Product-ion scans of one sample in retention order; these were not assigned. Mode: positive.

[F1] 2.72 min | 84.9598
picco 51.941: 0.053; picco 56.965: 1.000; picco 57.045: 0.208; picco 84.960: 0.793

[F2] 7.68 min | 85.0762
picco 68.050: 0.174; picco 85.076: 1.000

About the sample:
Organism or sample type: Homo sapiens
Instrument: Q Exactive
Study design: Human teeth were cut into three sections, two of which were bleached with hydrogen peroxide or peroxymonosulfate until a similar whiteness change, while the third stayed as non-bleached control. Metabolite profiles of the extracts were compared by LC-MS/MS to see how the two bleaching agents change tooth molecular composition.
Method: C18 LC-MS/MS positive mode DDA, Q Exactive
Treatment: no bleaching (control)
Material: tooth crown (enamel and dentin)
Dataset: phase 3 300 human teeth samples
